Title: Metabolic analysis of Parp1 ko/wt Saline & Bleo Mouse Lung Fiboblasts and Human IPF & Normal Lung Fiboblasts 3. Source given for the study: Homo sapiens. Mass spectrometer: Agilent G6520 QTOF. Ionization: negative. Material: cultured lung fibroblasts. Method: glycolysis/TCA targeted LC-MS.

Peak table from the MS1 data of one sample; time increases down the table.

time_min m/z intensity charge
21.60 314.908 6.8e2 -
21.61 121.032 6.4e2 -
21.61 306.853 5.9e2 -
21.63 483.962 1.8e3 -
21.63 193.054 9.8e2 -
21.65 336.896 1.6e3 -
21.65 171.135 6.3e2 -
21.66 272.883 6.3e2 -
21.66 1010.024 6.2e2 -
21.66 617.871 5.9e2 -
21.68 119.135 1.1e3 -
21.68 603.914 6.6e2 -
21.71 544.944 1.7e3 -
21.71 249.034 1.6e3 -
21.71 285.099 9.7e2 -
21.71 691.978 8.6e2 -
21.73 1005.967 1.0e3 -
21.74 176.982 7.6e2 -
21.76 545.944 1.3e3 -
21.76 192.956 1.0e3 -
21.76 516.020 1.0e3 -
21.76 197.039 8.5e2 -
21.76 248.883 5.9e2 -
21.78 294.994 6.4e2 -
21.79 1031.021 9.9e2 -
21.79 192.953 9.7e2 -
21.79 448.000 8.8e2 -
21.79 143.106 5.9e2 -
21.81 581.905 1.5e3 -
21.81 427.018 1.2e3 -
21.81 587.973 8.0e2 -
21.83 248.970 1.3e3 -
21.83 158.925 7.5e2 -
21.84 116.968 1.0e3 -
21.89 157.122 1.1e3 -
21.89 292.890 1.1e3 -
21.89 211.929 5.9e2 -
21.91 194.906 1.6e3 -
21.91 193.051 8.7e2 -
21.93 176.043 6.9e2 -
21.93 364.891 6.0e2 -
21.94 1010.012 7.3e2 -
21.94 274.051 6.8e2 -
21.94 176.981 6.0e2 -
21.96 306.077 1.2e3 -
21.96 270.930 1.1e3 -
21.96 325.016 7.8e2 -
21.96 284.268 6.8e2 -
21.96 229.012 6.0e2 -
21.98 287.911 8.0e2 -
21.99 246.886 1.2e3 -
21.99 134.893 8.3e2 -
22.01 338.895 6.0e2 -
22.03 1080.007 6.5e2 -
22.04 114.924 7.0e2 -
22.06 364.885 9.3e2 -
22.06 581.956 6.2e2 -
22.08 192.953 8.4e2 -
22.08 338.997 7.7e2 -
22.09 209.933 1.1e3 -
22.11 116.964 6.7e2 -
22.13 310.898 8.9e2 -
22.13 270.934 8.3e2 -
22.13 212.926 6.3e2 -
22.14 208.072 6.0e2 -
22.14 150.941 5.7e2 -
22.16 312.906 1.8e3 -
22.18 314.906 9.7e2 -
22.18 130.087 5.9e2 -
22.19 285.100 1.0e3 -
22.19 134.896 6.3e2 -
22.23 313.905 6.7e2 -
22.24 157.122 9.4e2 -
22.26 440.870 7.5e2 -
22.27 132.936 1.1e3 -
22.27 186.974 8.0e2 -
22.29 248.973 1.2e3 -
22.29 331.914 7.0e2 -
22.29 214.914 6.5e2 -
22.31 292.893 1.0e3 -
22.31 487.286 8.4e2 -
22.31 958.238 5.8e2 -
22.32 364.889 1.1e3 -
22.32 256.236 1.0e3 -
22.34 338.990 8.9e2 -
22.34 396.862 7.5e2 -
22.36 128.035 1.5e3 -
22.36 314.907 1.1e3 -
22.36 259.920 9.7e2 -
22.36 306.856 6.1e2 -
22.37 882.020 6.2e2 -
22.39 984.006 1.2e3 -
22.39 94.980 8.9e2 -
22.39 168.911 7.2e2 -
22.39 230.914 7.1e2 -
22.39 337.896 6.9e2 -
22.41 270.929 9.2e2 -
22.41 212.926 5.8e2 -
22.42 1063.026 6.0e2 -
22.44 114.926 6.0e2 -
22.44 380.905 5.8e2 -
22.46 194.907 1.0e3 -
22.46 287.911 9.1e2 -
22.47 982.286 9.1e2 -
22.51 119.136 1.1e3 -
22.51 310.899 8.0e2 -
22.51 156.991 6.1e2 -
22.52 241.215 6.3e2 -
22.54 272.881 7.0e2 -
22.56 176.045 1.1e3 -
22.57 559.937 1.7e3 -
22.57 156.987 6.5e2 -
22.57 856.977 6.5e2 -
22.59 191.020 1.3e3 -
22.59 581.943 7.3e2 -
22.59 143.105 5.8e2 -
22.61 270.934 9.3e2 -
22.61 276.931 8.1e2 -
22.66 755.982 9.4e2 -
22.66 311.910 9.0e2 -
22.66 543.957 8.9e2 -
22.66 241.219 5.8e2 -
22.67 194.905 1.2e3 -
22.67 234.924 1.1e3 -
22.67 214.914 8.1e2 -
22.69 261.057 1.4e3 -
22.71 192.902 7.6e2 -
22.71 176.981 5.9e2 -
22.72 260.917 7.7e2 -
22.74 284.266 7.2e2 -
22.74 329.924 7.0e2 -
22.74 487.283 6.1e2 -
22.76 306.074 1.3e3 -
22.77 134.896 6.8e2 -
22.79 176.980 6.0e2 -
22.79 270.881 5.8e2 -
22.82 249.036 1.6e3 -
22.82 248.971 9.9e2 -
22.82 193.053 7.0e2 -
22.82 287.908 6.5e2 -
22.85 292.890 1.3e3 1
22.85 310.904 6.7e2 -
22.85 338.897 5.7e2 -
22.89 314.909 8.4e2 -
22.89 208.070 7.3e2 -
22.90 156.986 6.3e2 -
22.92 246.887 1.2e3 -
22.94 313.906 7.2e2 -
22.95 214.913 7.9e2 -
22.95 396.857 7.2e2 -
22.95 255.821 6.6e2 -
22.95 505.989 6.3e2 -
22.95 230.916 6.1e2 -
22.97 173.077 7.0e2 -
22.99 331.918 9.6e2 -
23.00 192.954 7.4e2 -
23.00 248.886 5.7e2 -
23.02 896.010 8.4e2 -
23.02 1063.019 7.9e2 -
23.02 116.967 7.1e2 -
23.02 194.939 6.6e2 -
23.04 208.068 7.5e2 -
23.04 212.924 5.8e2 -
23.05 260.919 8.2e2 -
23.05 276.930 8.0e2 -
23.05 337.900 6.2e2 -
23.07 331.914 7.2e2 -
23.07 115.075 5.8e2 -
23.09 234.921 1.3e3 -
23.09 1010.032 7.5e2 -
23.09 121.030 5.9e2 -
23.10 156.945 1.0e3 -
23.12 331.918 7.4e2 -
23.14 581.957 6.8e2 -
23.14 116.964 6.6e2 -
23.15 132.936 9.4e2 -
23.17 193.055 7.8e2 -
23.17 337.895 7.7e2 -
23.19 246.890 9.4e2 -
23.22 143.106 7.7e2 -
23.22 982.296 7.0e2 -
23.22 313.905 6.8e2 -
23.25 285.098 1.2e3 -
23.29 281.248 7.4e2 -
23.29 306.855 6.3e2 -
23.29 313.909 5.8e2 -
23.32 984.006 1.2e3 -
23.32 193.052 7.9e2 -
23.34 155.946 1.4e3 -
23.34 487.282 7.4e2 -
23.35 856.976 6.5e2 -
23.35 248.882 6.1e2 -
23.37 306.074 1.0e3 -
23.39 337.896 7.3e2 -
23.40 257.926 1.7e3 -
23.40 311.911 8.0e2 -
23.43 1005.968 9.7e2 -
23.43 287.910 8.7e2 -
23.45 246.887 9.7e2 -
23.45 176.983 8.3e2 -
23.47 331.919 7.0e2 -
23.47 208.069 6.4e2 -
23.48 331.914 7.3e2 -
23.50 261.057 1.2e3 -
23.50 115.076 6.1e2 -
23.52 132.936 9.8e2 -
23.53 364.888 6.8e2 -
23.53 248.886 6.1e2 -
23.55 1005.976 7.4e2 -
23.55 284.266 6.8e2 -
23.57 959.979 1.4e3 -
23.57 857.973 1.1e3 -
23.57 882.020 8.5e2 -
23.57 1177.236 6.1e2 -
23.57 305.020 6.0e2 -
23.57 171.133 5.7e2 -
23.60 276.931 9.4e2 -
23.60 396.864 7.8e2 -
23.60 310.903 7.7e2 -
23.62 208.072 6.4e2 -
23.63 176.044 9.1e2 -
23.63 364.885 7.0e2 -
23.65 313.907 6.1e2 -
23.67 209.933 1.2e3 -
23.67 248.972 8.3e2 -
23.67 152.937 7.5e2 -
23.67 156.942 6.3e2 -
23.68 261.060 9.3e2 -
23.68 310.900 7.3e2 -
23.68 978.974 6.7e2 -
23.70 119.135 1.1e3 -
23.70 331.917 7.6e2 -
23.70 581.957 6.4e2 -
23.72 230.914 6.4e2 -
23.75 116.971 8.8e2 -
23.75 487.289 7.7e2 -
23.75 335.901 7.6e2 -
23.80 152.936 5.9e2 -
23.82 272.882 6.4e2 -
23.82 325.013 6.1e2 -
23.83 311.911 7.6e2 -
23.85 285.101 9.5e2 -
23.85 287.910 7.1e2 -
23.85 214.914 5.8e2 -
23.87 176.979 7.3e2 -
23.87 306.854 7.3e2 -
23.87 1010.020 7.1e2 -
23.88 176.047 8.0e2 -
23.88 134.892 7.0e2 -
23.90 276.934 9.2e2 -
23.90 1034.988 6.6e2 -
23.90 177.041 6.1e2 -
23.92 1063.019 8.0e2 -
23.92 227.199 6.7e2 -
23.93 192.956 9.0e2 -
23.93 329.922 6.5e2 -
23.93 198.952 5.9e2 -
23.95 337.897 7.7e2 -
23.97 982.405 7.0e2 -
23.98 978.981 6.9e2 -
24.00 335.898 8.6e2 -
24.00 116.965 7.2e2 -
24.00 176.982 6.7e2 -
24.02 306.076 1.2e3 -
24.02 241.215 5.9e2 -
24.03 259.920 1.1e3 -
24.03 440.868 7.2e2 -
24.03 115.076 5.9e2 -
24.05 208.070 9.2e2 -
24.06 176.044 9.5e2 -
24.06 270.930 5.7e2 -
24.08 983.996 8.8e2 -
24.08 364.888 7.4e2 -
24.10 310.901 8.6e2 -
24.10 287.909 7.4e2 -
24.13 261.055 1.2e3 -
24.13 233.922 1.1e3 -
24.13 157.122 9.7e2 -
24.13 116.968 6.0e2 -
24.15 313.908 7.4e2 -
24.15 311.908 7.3e2 -
24.16 288.906 1.6e3 -
24.18 337.901 6.4e2 -
24.18 248.040 6.0e2 -
24.20 380.903 6.5e2 -
24.20 1007.994 6.0e2 -
24.26 287.912 7.7e2 -
24.26 116.964 7.1e2 -
24.28 984.011 1.1e3 -
24.28 191.018 9.0e2 -
24.28 212.928 6.9e2 -
24.28 115.074 6.4e2 -
24.28 248.884 5.9e2 -
24.28 208.069 5.7e2 -
24.30 256.236 1.2e3 -
24.30 246.890 7.9e2 -
24.30 331.917 7.8e2 -
24.31 116.968 8.1e2 -
24.31 176.982 6.8e2 -
24.31 978.976 6.6e2 -
24.33 292.892 8.6e2 -
24.35 314.906 1.6e3 -
24.35 270.934 7.1e2 -
24.38 338.896 8.3e2 -
24.40 331.913 7.2e2 -
24.40 152.938 7.1e2 -
24.40 241.218 7.0e2 -
24.40 284.266 6.7e2 -
24.45 233.925 1.4e3 -
24.45 191.021 6.8e2 -
24.46 335.899 7.3e2 -
24.46 248.043 6.0e2 -
24.48 982.394 6.1e2 -
24.50 156.983 7.0e2 -
24.50 171.136 6.9e2 -
24.50 581.956 6.1e2 -
24.51 260.918 6.9e2 -
24.53 234.922 1.4e3 -
24.55 249.036 1.5e3 -
24.55 256.235 1.0e3 -
24.56 233.924 1.6e3 -
24.56 177.042 7.6e2 -
24.58 982.299 8.7e2 -
24.60 176.046 9.8e2 -
24.60 248.043 6.1e2 -
24.61 246.891 6.0e2 -
24.64 882.023 5.8e2 -
24.66 440.871 7.9e2 -
24.66 214.913 7.4e2 -
24.68 983.994 9.6e2 -
24.68 806.241 7.8e2 -
24.68 192.955 7.3e2 -
24.68 329.923 6.2e2 -
24.69 270.933 5.9e2 -
24.71 261.057 1.5e3 -
24.73 194.906 1.0e3 -
24.73 396.864 8.8e2 -
24.74 176.043 1.1e3 -
24.74 186.975 5.8e2 -
24.76 313.907 7.6e2 -
24.76 132.936 7.2e2 -
24.78 335.898 8.5e2 -
24.79 281.248 6.4e2 -
24.84 214.912 6.7e2 -
24.86 261.060 1.2e3 -
24.86 259.923 9.3e2 -
24.88 1080.009 7.3e2 -
24.88 285.047 6.1e2 -
24.89 1034.990 5.9e2 -
24.93 241.215 5.9e2 -
24.94 984.003 8.5e2 -
24.94 335.897 8.4e2 -
24.96 249.038 1.4e3 -
24.98 257.924 1.5e3 -
24.98 256.233 9.3e2 -
24.98 157.123 7.8e2 -
24.98 281.246 6.2e2 -
24.99 310.904 7.5e2 -
24.99 487.289 6.4e2 -
24.99 246.888 6.3e2 -
25.03 292.889 1.3e3 -
25.03 290.898 6.5e2 -
25.04 287.909 8.5e2 -
25.06 248.043 6.3e2 -
25.08 396.860 7.2e2 -
25.11 194.904 1.1e3 -
25.11 364.891 7.6e2 -
25.14 276.930 1.0e3 -
25.14 191.020 6.9e2 -
25.16 209.934 1.4e3 -
25.21 332.914 1.4e3 -
25.27 331.917 8.5e2 -
25.27 208.070 6.6e2 -
25.29 335.902 7.9e2 -
25.29 194.903 7.8e2 -
25.29 260.921 7.2e2 -
25.31 186.972 6.7e2 -
25.32 191.016 8.4e2 -
25.32 281.246 6.1e2 -
25.32 246.890 6.0e2 -
25.36 287.909 6.7e2 -
25.39 299.001 7.6e2 -
25.41 260.918 8.4e2 -
25.42 1034.988 8.3e2 -
25.42 329.921 8.0e2 -
25.42 208.067 6.6e2 -
25.42 856.980 6.5e2 -
25.42 284.268 6.1e2 -
25.44 755.991 6.9e2 -
25.44 263.051 6.9e2 -
25.49 1063.020 8.4e2 -
25.49 284.264 7.7e2 -
25.49 209.069 6.5e2 -
25.51 292.891 1.4e3 -
25.52 313.906 8.9e2 -
25.52 310.902 8.2e2 -
25.52 230.915 6.8e2 -
25.54 157.123 9.3e2 -
25.56 256.235 9.4e2 -
25.57 380.904 6.7e2 -
